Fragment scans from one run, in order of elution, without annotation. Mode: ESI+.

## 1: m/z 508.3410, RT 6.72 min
abundant (above 30% of base peak) | 339.2841, 353.2939, 447.2120, 354.6718, 97.0620, 116.0700, 377.2010, 247.0668, 223.1393
less abundant (5-30%) | 284.9401, 339.3339, 125.0008, 369.3007, 104.1044, 123.1165, 142.1008, 209.1118, 435.2136

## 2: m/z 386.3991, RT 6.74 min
abundant (above 30% of base peak) | 386.3982, 324.3604, 324.3270
less abundant (5-30%) | 157.1759, 156.1759, 226.2550, 243.1235, 235.1331, 226.2879, 232.0144, 214.9176, 128.0331, 212.2322, 300.8866, 329.2465, 145.0920, 213.2442, 325.3622

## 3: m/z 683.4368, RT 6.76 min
abundant (above 30% of base peak) | 683.4324, 353.3203, 352.3159, 184.0734
less abundant (5-30%) | 99.1126, 137.0444, 141.0501, 184.1300, 298.0299, 350.8951, 317.2107, 325.2778, 235.1362, 357.0695, 408.3594, 210.1082, 566.7655, 579.2680

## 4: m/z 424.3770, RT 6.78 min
abundant (above 30% of base peak) | 424.3746
less abundant (5-30%) | 178.1739, 329.8893, 154.9992, 228.1738, 245.1611, 161.1026, 388.8594, 313.3401, 345.2031, 350.2695, 276.8965, 191.1810, 241.9187, 242.9251, 357.1223, 151.1066, 172.9455

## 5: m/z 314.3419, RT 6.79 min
abundant (above 30% of base peak) | 314.3400, 296.3289, 158.0399, 186.1272, 180.9403, 165.1186, 242.0920, 171.1142, 214.0155, 211.9661, 248.9544, 258.9124, 99.9380, 228.9797, 142.0369, 205.1189, 98.9820, 136.9284

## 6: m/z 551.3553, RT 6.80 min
abundant (above 30% of base peak) | 551.3544
less abundant (5-30%) | 509.0912, 256.2617, 294.2444, 184.0724, 321.2120, 510.0989, 292.9119, 504.3001, 323.1934, 511.0815, 233.1792, 512.0843, 352.3384, 55.9506, 251.2411, 446.3293, 461.2173

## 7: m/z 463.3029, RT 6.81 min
abundant (above 30% of base peak) | 463.3032, 294.3199
less abundant (5-30%) | 155.0141, 196.0685, 254.1372, 126.0268, 350.8578, 405.3549, 330.8581, 435.8198, 317.2532, 372.2959, 258.0362, 199.0947, 233.1580, 415.0793, 298.9165, 307.2195

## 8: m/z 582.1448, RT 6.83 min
abundant (above 30% of base peak) | 541.1169, 543.1136
less abundant (5-30%) | 542.1100, 184.0678, 544.1174, 559.1212, 561.1308, 145.0968, 558.3776, 183.0600, 153.0196, 370.4407, 283.1568, 256.8681, 459.2117, 545.1210, 123.0415, 560.1603

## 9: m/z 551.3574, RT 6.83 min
abundant (above 30% of base peak) | 551.3495
less abundant (5-30%) | 509.0951, 256.2643, 461.2563, 184.0735, 510.0807, 350.8913, 504.2911, 479.2600, 512.0931, 532.4554, 165.0495, 328.3592, 265.1407, 394.7567, 335.0607, 483.7051, 245.2182

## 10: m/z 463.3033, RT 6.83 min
abundant (above 30% of base peak) | 463.2993, 294.3121
less abundant (5-30%) | 312.3211, 392.2932, 295.3205, 419.1754, 147.0800, 91.0522, 461.7042, 415.1826, 405.6989, 180.0397, 184.0651, 142.0274, 254.1434, 337.1976, 176.0747, 282.6917

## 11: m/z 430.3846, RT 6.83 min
abundant (above 30% of base peak) | 256.2603
less abundant (5-30%) | 174.1456, 230.1549, 156.1329, 140.1115, 257.2672, 252.2414, 151.1481, 428.4183, 99.9400, 144.0923, 311.2795, 207.1177, 237.1565, 378.8291, 183.1084, 236.0306, 245.2774

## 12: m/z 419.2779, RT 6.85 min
abundant (above 30% of base peak) | 419.2729, 284.2980
less abundant (5-30%) | 331.2092, 129.0953, 375.3069, 267.1864, 303.2304, 91.0579, 292.2485, 86.1200, 143.0532, 154.9324, 320.9198, 173.0449, 395.0731, 128.9485, 238.1776, 210.9711

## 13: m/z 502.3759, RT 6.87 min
abundant (above 30% of base peak) | 200.1997, 502.3741
less abundant (5-30%) | 201.2066, 420.9796, 392.6928, 445.4727, 360.8832, 200.2317, 221.1119
low abundance (below 5%) | 156.1707, 220.1281, 73.8963, 448.7278, 123.0460, 200.1248, 368.8310, 410.8513, 341.2332

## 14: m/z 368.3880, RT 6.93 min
abundant (above 30% of base peak) | 312.3263, 368.3888, 230.2502, 95.0639, 212.2410, 294.1693, 139.9797, 232.9242, 155.0906, 114.0879, 326.3800, 280.7189, 295.3235, 170.1814, 311.2838, 174.1350, 202.2194, 210.9278

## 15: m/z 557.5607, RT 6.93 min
abundant (above 30% of base peak) | 256.2620, 284.2969, 285.2974
less abundant (5-30%) | 557.5524, 257.2637, 216.9834, 283.1736, 169.9428, 217.1518, 149.0914, 511.1706, 198.9896, 225.1198, 220.9403, 410.7987, 90.9479, 508.7227, 395.1877

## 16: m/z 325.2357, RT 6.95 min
abundant (above 30% of base peak) | 270.9775, 187.2304, 218.8904, 216.9731, 142.0511, 186.2194, 280.2159, 107.0512, 226.9316, 178.9978, 182.9336, 192.9506, 133.9214, 195.1171, 306.7943, 209.1090, 260.9261, 248.9418

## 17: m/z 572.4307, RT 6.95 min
abundant (above 30% of base peak) | 256.2604, 572.4263, 257.2607
less abundant (5-30%) | 570.4330, 431.8593, 414.2284, 515.3415, 513.2908, 149.0071, 148.0852, 569.2398, 341.1721, 370.4407, 371.1761, 486.2456, 104.1226, 320.8912, 370.3451

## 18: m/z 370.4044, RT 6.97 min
abundant (above 30% of base peak) | 370.4016
less abundant (5-30%) | 202.2131, 304.8535, 139.1011, 240.2726, 95.0814, 156.1652, 312.3199, 354.8931, 231.2434, 165.1671, 352.2489, 230.2606, 194.9089, 323.2650, 287.3088, 302.0540, 324.3197

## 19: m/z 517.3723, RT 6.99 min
abundant (above 30% of base peak) | 517.3679, 119.0851
less abundant (5-30%) | 338.9827, 468.1635, 245.1406, 413.9414, 161.1254, 263.1446, 231.2336, 236.1509, 333.2214, 409.3451, 515.4340, 203.0562, 240.2728, 353.1718, 359.0570, 515.4023

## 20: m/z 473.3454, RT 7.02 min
abundant (above 30% of base peak) | 473.3455
less abundant (5-30%) | 290.1852, 286.0966, 238.1380, 179.0007, 295.2384, 353.9423, 242.9192, 282.2776, 359.0383, 146.9814, 133.0874, 145.0490, 180.9566, 182.1035, 301.2888, 344.8524, 135.0056

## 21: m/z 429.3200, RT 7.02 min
abundant (above 30% of base peak) | 429.3140
less abundant (5-30%) | 311.2945, 385.1739, 328.0822, 165.0906, 164.0369, 334.1589, 257.1969, 253.1143, 341.1835, 173.1393, 135.1489, 162.0230, 176.1489, 270.2679, 136.0591, 260.7401, 313.8476

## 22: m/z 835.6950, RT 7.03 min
abundant (above 30% of base peak) | 184.0727
less abundant (5-30%) | 184.1113, 245.2092, 104.1068, 204.0835, 528.3244, 705.9818, 148.9847, 185.0706, 637.6551, 670.8635, 258.1227, 729.6840, 164.9526, 566.6904, 694.4976, 788.1592, 716.8837

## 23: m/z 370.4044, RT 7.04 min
abundant (above 30% of base peak) | 370.4058
less abundant (5-30%) | 230.2465, 174.1878, 220.9377, 215.0237, 239.1766, 352.8918, 151.0235, 178.0388, 184.0763, 231.2580, 339.2320, 324.3249, 98.9861, 156.1754, 214.2425, 305.0971, 318.8676

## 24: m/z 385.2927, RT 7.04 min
abundant (above 30% of base peak) | 385.2883
less abundant (5-30%) | 273.9031, 287.3193, 157.0665, 227.0848, 96.0868, 123.0395, 187.0729, 264.2559, 104.1086, 119.9049, 251.1816, 312.3555, 364.9076, 371.6904, 359.2458, 184.0679, 219.8482

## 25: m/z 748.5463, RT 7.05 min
abundant (above 30% of base peak) | 563.5302, 184.0737, 564.5349, 565.5443
less abundant (5-30%) | 184.1006, 115.0376, 269.2390, 109.1004, 155.1827, 366.4404, 393.1665, 355.2046, 370.1237, 745.4105, 422.1359, 640.7933, 94.9013, 235.1000

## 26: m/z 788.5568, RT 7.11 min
abundant (above 30% of base peak) | 184.0726, 788.5499, 729.4821, 731.4873, 732.5035
less abundant (5-30%) | 362.9306, 560.7684, 463.2061, 216.7976, 352.2679, 193.1830, 146.9823, 574.8014, 778.8950, 383.1973, 607.5347, 680.7546, 210.0248

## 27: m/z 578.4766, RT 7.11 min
abundant (above 30% of base peak) | 578.4769, 512.2419, 324.2924, 300.2878, 491.2589, 104.1044, 219.1732, 421.5107, 437.3496, 305.9591, 469.3219, 303.8857, 501.4372, 219.1467, 464.4484, 283.2040, 284.2895, 354.9271

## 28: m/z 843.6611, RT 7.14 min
abundant (above 30% of base peak) | 843.6657, 104.1085, 99.0256, 359.3020, 526.8394, 655.6246, 703.4525, 748.6747, 136.0706, 184.0694, 664.3365, 578.9957, 807.9763, 412.2516, 612.7946, 784.5726, 183.0817, 177.0475

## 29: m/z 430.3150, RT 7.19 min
abundant (above 30% of base peak) | 428.3979, 341.1686, 256.2634, 409.7957, 184.0751, 226.9517, 427.2988, 291.1412, 279.0585, 396.8423, 413.3061, 254.1626, 298.3048, 172.1696, 259.1973, 422.8344, 158.9667, 273.1856

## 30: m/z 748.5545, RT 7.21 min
abundant (above 30% of base peak) | 184.0740, 563.5370
less abundant (5-30%) | 564.5496, 138.0522, 135.0795, 271.0203, 168.0760, 259.1526, 676.6920, 240.9175, 141.1660, 150.1400, 558.7495, 159.1145, 582.3554, 112.0366, 121.1034, 444.2899

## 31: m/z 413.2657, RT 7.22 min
abundant (above 30% of base peak) | 352.3952, 372.8759, 183.0091, 223.9306, 301.1457, 264.0455, 301.6913, 383.2672, 193.1304, 247.1533, 280.1629, 199.0740, 145.0985, 208.2041, 212.2385, 247.2440, 159.1195, 184.1652

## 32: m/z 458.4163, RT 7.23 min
abundant (above 30% of base peak) | 325.3075, 284.2934, 174.1498, 326.3114, 402.4050, 254.1691, 313.1045, 282.2742, 333.7917, 283.1906, 428.3247, 115.0930, 188.1353, 318.2036, 159.0819
less abundant (5-30%) | 177.0925, 156.1350, 406.0640

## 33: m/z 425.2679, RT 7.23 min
abundant (above 30% of base peak) | 364.2124, 357.8558, 107.0863, 197.0558, 325.2136, 314.2106, 356.1797, 262.0874, 171.1351, 218.2173, 382.3470, 174.0958, 297.6870, 379.1509, 143.0867, 285.1822, 395.3897, 102.0910

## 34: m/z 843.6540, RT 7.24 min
abundant (above 30% of base peak) | 843.6614, 184.0750, 784.5618, 350.1358, 285.2931, 551.2946, 299.3192, 347.2055, 444.8896, 426.2074, 390.1472, 458.8415
less abundant (5-30%) | 786.6019, 665.5573, 735.8917, 786.5629, 294.9343, 534.3301

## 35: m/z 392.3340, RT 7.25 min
abundant (above 30% of base peak) | 392.3283, 172.1111, 291.1415
less abundant (5-30%) | 155.0143, 329.1639, 214.9128, 319.1931, 152.0667, 289.1663, 133.1103, 145.0946, 157.0885, 121.0247, 229.0372, 161.1280, 314.2632, 134.0712, 142.0181

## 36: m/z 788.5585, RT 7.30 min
abundant (above 30% of base peak) | 184.0741, 788.5612, 731.4911
less abundant (5-30%) | 730.4781, 762.3635, 207.9956, 147.0077, 588.5246, 186.0702, 704.8506, 610.5264, 730.5754, 653.7717, 146.9788, 578.5610, 59.8871, 577.7086, 580.2690

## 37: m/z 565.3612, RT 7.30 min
abundant (above 30% of base peak) | 565.3551, 284.2955
less abundant (5-30%) | 311.2733, 285.3037, 563.4802, 256.2597, 428.8102, 262.1162, 328.3305, 136.1193, 390.8583, 131.0848, 142.9819, 562.3157, 164.1488, 219.1848, 133.0666, 165.0470

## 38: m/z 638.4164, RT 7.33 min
abundant (above 30% of base peak) | 194.1173, 152.1099, 263.2833, 305.2532
less abundant (5-30%) | 346.2536, 621.4461, 430.9012, 503.1176, 212.2385, 74.9447, 256.2694, 145.0131, 256.2980, 128.0602, 135.0748, 579.4025, 299.1643, 574.1624

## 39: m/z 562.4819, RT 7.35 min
abundant (above 30% of base peak) | 562.4763, 288.9182, 284.2955, 219.1736
less abundant (5-30%) | 119.0873, 162.1419, 305.2462, 107.1007, 149.0696, 265.1390, 204.0379, 271.2837, 363.1616, 137.1190, 235.1242, 117.0687, 307.1674, 427.7032

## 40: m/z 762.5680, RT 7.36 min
abundant (above 30% of base peak) | 184.0721
less abundant (5-30%) | 577.5505, 185.0745, 579.5556, 667.9144, 578.5585
low abundance (below 5%) | 393.2923, 159.1145, 82.9565, 99.0097, 482.3744, 240.9236, 483.3643, 665.7316, 146.9716, 578.9094, 651.0744, 265.2510

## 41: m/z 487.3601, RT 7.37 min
abundant (above 30% of base peak) | 487.3584, 256.2608
less abundant (5-30%) | 298.9441, 257.2605, 159.0517, 227.8195, 184.0711, 449.3137, 313.8297, 341.1906, 228.2430, 249.7428, 223.0920, 313.2662, 121.0968, 368.8883, 368.1819, 445.2419

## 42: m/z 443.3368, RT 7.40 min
abundant (above 30% of base peak) | 443.3318
less abundant (5-30%) | 183.1166, 312.3319, 135.0239, 334.2785, 441.2845, 133.0964, 200.2176, 251.2379, 136.9513, 163.1463, 191.1067, 207.1005, 423.8123, 302.6799, 136.0868, 162.9533, 228.2369

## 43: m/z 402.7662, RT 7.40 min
abundant (above 30% of base peak) | 341.1770, 400.3109, 342.1792, 359.1805
less abundant (5-30%) | 288.7298, 383.1579, 323.6763, 343.1895, 359.9354, 374.2365, 127.0313, 338.6638, 300.2970, 166.0630, 244.2071, 281.2357, 253.0761, 355.1366

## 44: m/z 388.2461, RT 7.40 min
abundant (above 30% of base peak) | 341.1770, 342.1738
less abundant (5-30%) | 145.1040, 249.8401, 111.0786, 372.8257, 172.1382, 201.0346, 119.0829, 191.0242, 343.1846, 149.0220, 131.1349, 256.2628, 321.3118, 215.1721, 196.1186, 156.0906

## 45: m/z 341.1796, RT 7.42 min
abundant (above 30% of base peak) | 171.0309, 211.0173, 62.9828, 311.1293, 132.9931, 151.1579, 203.0304, 106.1026, 264.8927, 165.0290, 219.0375, 303.1229, 304.1211, 192.0482, 198.0312, 255.0320, 333.2573, 206.0171

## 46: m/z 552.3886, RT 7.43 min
abundant (above 30% of base peak) | 552.3884
less abundant (5-30%) | 257.2635, 404.7620, 263.1249, 537.0824, 185.1109, 255.1241, 492.4581, 155.0090, 385.9857, 184.0847, 451.9861, 456.1226, 367.1672, 169.0804, 217.1928, 465.9320, 256.2619

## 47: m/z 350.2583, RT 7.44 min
abundant (above 30% of base peak) | 112.0270, 331.2159, 149.0123, 239.2385, 313.1993, 314.2048, 335.1548, 219.1707, 314.2668, 131.0000, 348.1881, 95.1028, 223.0500, 194.1377, 109.1005, 239.0749, 204.8968, 231.1430

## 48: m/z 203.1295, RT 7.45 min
abundant (above 30% of base peak) | 131.0031, 169.8573, 98.9741, 100.9906, 128.0365, 201.1390, 153.9659, 155.0339, 113.9903, 129.0321
less abundant (5-30%) | 149.0089, 182.9848, 174.9813, 179.9838
low abundance (below 5%) | 94.9302

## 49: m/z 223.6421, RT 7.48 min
abundant (above 30% of base peak) | 149.0125, 131.0015, 98.9728, 112.9889
less abundant (5-30%) | 186.0160, 121.0991, 100.9924, 170.1219, 156.8172, 174.9576, 190.0333, 97.9892, 184.9677, 197.0474, 209.0229, 134.9431, 152.9509, 55.9105

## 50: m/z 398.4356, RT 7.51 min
abundant (above 30% of base peak) | 398.4316
less abundant (5-30%) | 202.2132, 212.2374, 230.2508, 331.2104, 162.0315, 195.7986, 245.2402, 283.2742, 125.0619, 238.1164, 141.1660, 145.0059, 258.2824, 296.7234, 157.1038, 381.1869, 134.0942

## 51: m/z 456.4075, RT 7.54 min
abundant (above 30% of base peak) | 313.2004, 256.2584, 227.2016, 295.1922, 456.4083, 331.2168
less abundant (5-30%) | 289.1661, 332.2227, 277.0885, 320.2433, 307.2162, 274.2716, 265.1552, 112.1251, 258.0395, 117.0881, 161.0295, 189.0885

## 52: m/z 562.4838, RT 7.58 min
abundant (above 30% of base peak) | 562.4803, 304.2599, 284.2963, 219.1743
less abundant (5-30%) | 278.2382, 559.4127, 325.7687, 247.1564, 231.1308, 350.2548, 347.1906, 371.8435, 445.2756, 374.2252, 275.1552, 393.0834, 404.7824, 215.0119

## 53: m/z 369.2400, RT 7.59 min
abundant (above 30% of base peak) | 112.0294, 131.0017, 295.1887, 321.1623, 112.0172, 121.0356, 200.1108, 145.1017, 157.1013, 133.1539, 169.0987, 331.2102, 220.9109, 257.1234, 313.1975, 225.0810, 281.1792, 314.2105

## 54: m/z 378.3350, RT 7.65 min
abundant (above 30% of base peak) | 313.1974, 271.2038, 222.1277, 98.9875, 155.0121, 186.0541, 331.2177, 130.9643, 249.1649, 288.1559, 310.1482, 332.2129, 141.0172, 172.1094, 311.1822, 343.1850, 241.1122, 309.1787

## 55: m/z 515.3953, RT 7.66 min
abundant (above 30% of base peak) | 350.2568, 350.7568
less abundant (5-30%) | 351.2618, 231.1408, 351.7634, 352.2484
low abundance (below 5%) | 313.2751, 349.6968, 359.2585, 350.9700, 387.2494, 350.9390, 448.7029, 350.3942, 174.0512, 123.1189, 352.3986, 410.2834

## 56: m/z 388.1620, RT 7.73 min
abundant (above 30% of base peak) | 343.1934, 344.2004, 340.2289, 203.1469, 326.0247, 332.1802, 230.1160, 119.0873
less abundant (5-30%) | 314.2035, 132.0454, 330.9055, 374.3292, 292.9599, 148.1168, 235.1636, 243.0090, 361.4234, 222.9644

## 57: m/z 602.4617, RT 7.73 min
abundant (above 30% of base peak) | 602.4585, 300.2881
less abundant (5-30%) | 284.2944, 119.0830, 107.0834, 149.1304, 305.2115, 319.1445, 410.2873, 243.0958, 288.1963, 235.1547, 116.1045, 143.0819, 241.1553, 312.3186, 312.2077, 321.2408

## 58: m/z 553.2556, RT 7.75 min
abundant (above 30% of base peak) | 553.2547
less abundant (5-30%) | 256.2645, 464.3466, 341.1763, 235.1121, 412.2906, 360.1924, 343.1872, 117.0752, 275.1222, 317.2961, 422.9207, 403.2548, 158.9590, 402.7643, 270.2809, 403.1879, 419.1619

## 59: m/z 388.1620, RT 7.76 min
abundant (above 30% of base peak) | 343.1969, 320.1438, 374.2638, 350.3815, 344.1952, 359.1400, 330.2076, 237.1292, 272.2497, 103.8469, 207.0321, 311.1403, 357.2240, 360.2722, 149.1328, 181.0743, 345.1997, 347.1907

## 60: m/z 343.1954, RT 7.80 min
abundant (above 30% of base peak) | 343.1913, 186.9314, 152.0912, 97.1013, 180.2242, 193.0503, 337.2455, 129.0186, 131.0030, 165.0242, 270.9124, 179.0672, 317.1933, 140.9582, 183.0306, 282.0771, 284.0682, 139.0097

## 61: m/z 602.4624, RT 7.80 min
abundant (above 30% of base peak) | 602.4601, 300.2865
less abundant (5-30%) | 301.2913, 267.1184, 119.0884, 184.0671, 256.2631, 428.8477, 266.1213, 163.1120, 540.4579, 382.2634, 211.1447, 257.2542, 167.1079, 174.1378, 159.1276, 182.0659

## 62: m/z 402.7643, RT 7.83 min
abundant (above 30% of base peak) | 341.1755, 343.1928
less abundant (5-30%) | 147.1149, 342.1794, 184.0704, 166.0615, 319.1979, 104.1105, 401.2400, 309.8696, 275.2344, 257.1331, 370.2077, 299.2642, 349.2023, 299.0200, 366.1508, 170.1946

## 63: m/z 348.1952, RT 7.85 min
abundant (above 30% of base peak) | 219.1708, 220.1813
less abundant (5-30%) | 317.1437, 335.1515, 145.1041, 209.1092, 184.0764, 287.2011, 263.9616, 336.1579, 192.9480, 307.1989, 165.0190, 271.2791, 321.6688, 153.0204, 307.1536, 230.9283

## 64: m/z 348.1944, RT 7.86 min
abundant (above 30% of base peak) | 219.1743, 335.1522
less abundant (5-30%) | 220.1797, 205.0365, 318.1527, 241.9312, 140.9038, 259.1750, 227.1057, 317.1465, 318.2036, 107.0863, 123.0814, 143.9922, 261.0773, 203.1384, 55.9626, 237.1169

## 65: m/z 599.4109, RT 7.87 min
abundant (above 30% of base peak) | 267.1211, 300.2852, 147.0787, 324.1848, 109.0984, 323.1853, 415.1648, 471.2356, 566.3304, 143.0867, 261.2573, 272.2267, 159.0869, 221.1524, 237.1241, 149.0648, 541.2720, 261.1641

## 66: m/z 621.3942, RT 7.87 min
abundant (above 30% of base peak) | 621.3919, 257.1744, 258.1770, 467.3204, 116.0637, 269.1572, 210.1026, 322.2076, 486.1146, 183.1413, 567.1354, 135.1211, 328.2839, 419.2625, 165.1289, 177.1242, 255.1404, 278.8827

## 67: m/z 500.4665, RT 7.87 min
abundant (above 30% of base peak) | 500.4635, 200.1976, 244.2213, 133.1011, 169.0651, 203.1894, 273.0707, 433.2248, 438.4461, 482.2588, 440.2618, 104.9993, 322.8327, 332.2237, 489.1319, 142.0251, 349.1911, 261.1512

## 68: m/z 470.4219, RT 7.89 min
abundant (above 30% of base peak) | 144.1034, 302.7080, 470.4168, 267.9545, 420.3790, 228.2270, 411.3443, 211.1043, 312.6718, 214.2227, 364.3605, 438.3909, 109.0651, 203.9727, 184.0681, 333.7172, 357.1977, 392.3740

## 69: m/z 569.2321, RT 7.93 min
abundant (above 30% of base peak) | 569.2331, 567.4694, 228.2342, 105.1094, 341.1950, 383.3531, 566.4684, 322.8721, 121.0969, 145.0970, 175.1446, 525.3250, 549.4144, 107.0905, 369.1638, 566.3742, 187.8599, 396.9734

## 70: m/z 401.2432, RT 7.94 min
abundant (above 30% of base peak) | 341.1762, 147.1163, 104.1085
less abundant (5-30%) | 147.0947, 326.1757, 163.1186, 224.9826, 294.8729, 277.9933, 329.2975, 341.2343, 339.2318, 228.9890, 286.8945, 165.0216, 198.9702, 333.2361, 258.0365

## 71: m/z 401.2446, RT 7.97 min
abundant (above 30% of base peak) | 341.1783, 184.0729, 104.1073, 343.1927, 147.1146, 336.0703, 354.1630, 180.9549, 145.0634, 159.0493, 102.0930, 342.2018
less abundant (5-30%) | 211.1447, 264.2621, 101.9725, 194.1600, 391.1535, 143.0058

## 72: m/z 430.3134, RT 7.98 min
abundant (above 30% of base peak) | 341.2997, 131.0668, 252.1408, 226.9493, 409.2947, 427.4917, 381.0980, 428.2510, 383.3027, 422.3199, 133.1012, 343.1878, 390.3204, 400.7871, 235.1427, 332.9132, 360.2115, 413.7678

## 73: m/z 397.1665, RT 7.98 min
abundant (above 30% of base peak) | 147.1165, 189.1845, 353.4114, 209.7685, 323.1368, 372.1511, 57.9408, 113.0961, 357.1523
less abundant (5-30%) | 255.1247, 349.2249, 321.2411, 381.1646, 105.0727, 146.1748, 278.0764, 360.8611, 154.9400

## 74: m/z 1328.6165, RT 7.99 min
abundant (above 30% of base peak) | 691.3080, 692.3077, 693.3112
less abundant (5-30%) | 602.8654, 381.1989, 595.5477, 691.2521, 1231.0745, 314.2673, 250.1771, 689.4387, 661.3519, 782.5524, 694.3075, 718.6053, 1061.4034, 586.5490, 689.3499

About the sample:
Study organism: Bryozoan and Tunicates
Mass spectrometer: maXis
Preparation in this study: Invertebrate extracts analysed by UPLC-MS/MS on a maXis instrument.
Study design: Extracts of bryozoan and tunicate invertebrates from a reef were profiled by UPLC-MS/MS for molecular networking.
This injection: material: invertebrate extract (bryozoan or tunicate); method: UPLC-MS/MS, maXis
Study: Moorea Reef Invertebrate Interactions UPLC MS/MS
